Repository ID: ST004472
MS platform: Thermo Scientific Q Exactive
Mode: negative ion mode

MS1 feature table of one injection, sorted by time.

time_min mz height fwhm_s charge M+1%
15.02 785.013 8.9e5 8 - -
15.02 563.012 4.0e5 4 - -
15.02 562.970 3.8e5 12 - -
15.02 783.024 1.4e5 3 - -
15.03 575.996 8.9e5 45 1 14
15.03 550.617 8.8e5 19 - -
15.03 616.496 7.2e5 9 - -
15.03 944.005 7.2e5 2 - -
15.03 897.498 4.3e5 37 - -
15.03 714.423 3.7e5 11 - -
15.03 780.000 1.0e6 29 - -
15.03 455.013 7.4e5 42 - -
15.03 785.515 3.7e5 1 - -
15.03 633.558 3.0e5 2 - -
15.04 963.050 5.7e5 14 - -
15.04 908.016 4.8e5 2 - -
15.04 949.018 4.7e5 2 - -
15.04 779.961 1.3e5 6 - -
15.04 718.045 4.8e5 21 - -
15.04 867.516 4.0e5 5 - -
15.04 675.041 2.8e5 6 - -
15.05 390.033 7.1e5 47 - -
15.05 526.987 4.6e5 35 - -
15.05 209.999 1.7e5 51 - -
15.05 703.010 8.0e5 7 - -
15.05 846.029 4.1e5 3 - -
15.05 798.544 3.8e5 3 - -
15.05 155.032 3.1e5 27 - -
15.06 551.436 7.8e5 13 - -
15.06 892.026 5.1e5 7 - -
15.06 305.854 2.7e5 16 - -
15.06 577.548 1.7e5 5 - -
15.06 891.483 1.6e5 2 - -
15.06 621.960 1.6e5 2 - -
15.06 669.001 1.6e5 2 - -
15.07 862.003 7.0e5 21 - -
15.07 144.024 4.8e5 6 - -
15.07 592.027 2.9e5 25 - -
15.07 827.014 2.8e5 3 - -
15.07 140.967 6.0e5 3 - -
15.07 691.185 2.4e5 44 - -
15.08 308.031 6.1e5 3 - -
15.08 650.011 6.0e5 5 - -
15.08 780.500 5.0e5 3 - -
15.08 633.494 4.8e5 3 - -
15.08 764.025 3.6e5 2 - -
15.08 504.995 3.6e5 3 - -
15.08 974.029 3.4e5 4 - -
15.08 776.007 3.3e5 2 - -
15.08 128.004 2.9e5 3 - -
15.08 97.026 1.3e5 9 - -
15.08 781.002 1.2e5 2 - -
15.09 895.017 6.6e5 6 - -
15.09 486.005 6.4e5 7 - -
15.09 933.026 5.6e5 2 - -
15.09 862.505 4.6e5 4 - -
15.09 651.010 4.4e5 2 - -
15.09 928.031 3.8e5 3 - -
15.09 715.497 3.6e5 2 - -
15.09 715.642 3.1e5 28 - -
15.09 744.013 7.8e5 2 - -
15.09 887.030 3.8e5 3 - -
15.09 926.965 3.7e5 3 - -
15.09 940.011 1.6e5 4 - -
15.09 879.962 1.6e5 4 - -
15.10 82.003 6.3e5 3 - -
15.10 510.024 7.1e5 9 - -
15.10 944.507 4.1e5 4 - -
15.10 918.978 2.7e5 2 - -
15.10 694.004 2.6e5 4 - -
15.10 896.019 2.6e5 2 - -
15.11 569.005 3.9e5 1 - -
15.11 821.503 3.7e5 6 - -
15.11 836.977 3.6e5 5 - -
15.11 101.024 3.4e5 2 - -
15.11 899.008 1.6e5 2 - -
15.11 404.003 6.0e5 6 - -
15.11 313.104 4.5e5 5 - -
15.11 487.001 4.1e5 1 - -
15.11 805.027 3.3e5 5 - -
15.11 659.000 3.0e5 3 - -
15.11 856.976 2.8e5 2 - -
15.11 817.008 2.8e5 3 - -
15.12 568.009 6.3e5 6 - -
15.12 635.013 5.8e5 5 - -
15.12 493.993 5.4e5 9 - -
15.12 550.624 3.5e5 3 - -
15.12 698.999 3.2e5 2 - -
15.12 733.013 2.8e5 2 - -
15.12 715.957 2.7e5 3 - -
15.12 570.986 2.1e5 3 - -
15.12 832.981 1.5e5 4 - -
15.12 305.856 1.3e5 4 - -
15.13 657.497 5.0e5 5 - -
15.13 844.962 3.2e5 4 - -
15.13 746.983 3.0e5 2 - -
15.13 972.983 2.4e5 3 - -
15.13 141.966 5.0e5 5 - -
15.13 429.023 2.7e5 4 - -
15.13 705.979 2.6e5 3 - -
15.13 227.086 2.4e5 4 - -
15.13 977.020 2.2e5 6 - -
15.13 511.026 2.1e5 2 - -
15.14 672.969 4.8e5 5 - -
15.14 322.995 3.4e5 5 - -
15.14 645.474 2.8e5 3 - -
15.14 563.012 2.1e5 3 - -
15.14 708.946 2.1e5 2 - -
15.14 709.978 4.2e5 2 - -
15.14 575.494 3.4e5 1 - -
15.14 551.441 3.2e5 2 - -
15.14 635.990 2.5e5 2 - -
15.15 533.990 6.3e5 3 - -
15.15 778.990 4.5e5 4 - -
15.15 754.973 4.3e5 7 - -
15.15 791.980 2.8e5 2 - -
15.15 576.998 2.6e5 4 - -
15.15 553.986 2.5e5 2 - -
15.15 621.960 2.5e5 3 - -
15.15 262.980 2.1e5 5 - -
15.15 471.008 1.4e5 6 - -
15.15 386.788 7.6e5 2 - -
15.15 468.711 3.7e5 3 - -
15.15 672.943 1.8e5 2 - -
15.16 696.988 6.3e5 5 - -
15.16 411.990 5.2e5 7 - -
15.16 442.992 4.4e5 8 - -
15.16 261.978 3.9e5 4 - -
15.16 307.997 3.8e5 8 - -
15.16 278.986 3.7e5 13 - -
15.16 322.000 3.3e5 5 - -
15.16 779.960 3.1e5 2 - -
15.16 627.975 3.0e5 3 - -
15.16 673.026 2.6e5 5 - -
15.16 762.960 2.5e5 5 - -
15.16 135.045 2.1e5 9 - -
15.16 754.944 2.1e5 2 - -
15.16 710.481 2.0e5 2 - -
15.16 343.982 2.0e5 3 - -
15.16 142.996 5.9e5 25 - -
15.16 390.000 5.7e5 7 - -
15.16 532.982 5.0e5 10 - -
15.16 590.966 4.1e5 6 - -
15.16 668.976 3.7e5 2 - -
15.16 544.940 3.3e5 4 - -
15.16 284.962 2.4e5 3 - -
15.16 740.975 1.9e5 2 - -
15.16 417.321 1.8e5 24 - -
15.16 752.911 1.8e5 2 - -
15.17 387.264 6.8e5 3 - -
15.17 360.989 5.6e5 12 - -
15.17 680.957 3.1e5 7 - -
15.17 469.347 2.9e5 3 - -
15.17 604.473 2.3e5 2 - -
15.17 860.994 2.3e5 3 - -
15.17 580.958 2.1e5 2 - -
15.17 631.955 2.0e5 3 - -
15.17 122.022 5.6e5 17 - -
15.17 614.985 5.5e5 8 - -
15.17 242.965 4.1e5 18 - -
15.17 524.994 2.9e5 4 - -
15.17 586.974 2.5e5 2 - -
15.17 498.955 2.0e5 2 - -
15.18 462.937 3.7e5 9 - -
15.18 670.906 2.5e5 5 - -
15.18 179.049 1.6e5 3 - -
15.18 113.993 1.6e5 2 - -
15.18 468.945 6.7e5 9 - -
15.18 347.020 2.8e5 6 - -
15.18 521.969 2.1e5 2 - -
15.18 626.943 2.1e5 6 - -
15.18 469.361 1.8e5 2 - -
15.19 380.934 5.7e5 19 - -
15.19 375.179 1.9e5 5 - -
15.19 472.003 1.9e5 3 - -
15.19 598.953 1.8e5 5 - -
15.19 200.054 1.8e5 2 - -
15.19 658.975 1.7e5 7 - -
15.19 648.925 1.6e5 2 - -
15.19 448.968 1.4e5 4 - -
15.19 125.993 1.4e5 4 - -
15.19 672.943 1.3e5 3 - -
15.19 588.904 3.3e5 7 - -
15.19 144.024 2.4e5 6 - -
15.19 566.922 2.0e5 3 - -
15.19 541.964 1.7e5 2 - -
15.19 545.972 1.6e5 2 - -
15.19 554.009 1.5e5 4 - -
15.20 305.198 5.4e5 2 - -
15.20 225.994 4.4e5 9 - -
15.20 450.979 4.0e5 10 - -
15.20 506.900 3.0e5 10 - -
15.20 387.276 2.8e5 4 - -
15.20 318.068 1.7e5 5 - -
15.20 329.987 1.7e5 1 - -
15.20 182.012 4.7e5 15 - -
15.20 118.975 2.0e5 2 - -
15.20 258.047 2.0e5 5 - -
15.20 186.038 2.0e5 4 - -
15.20 265.016 1.7e5 2 - -
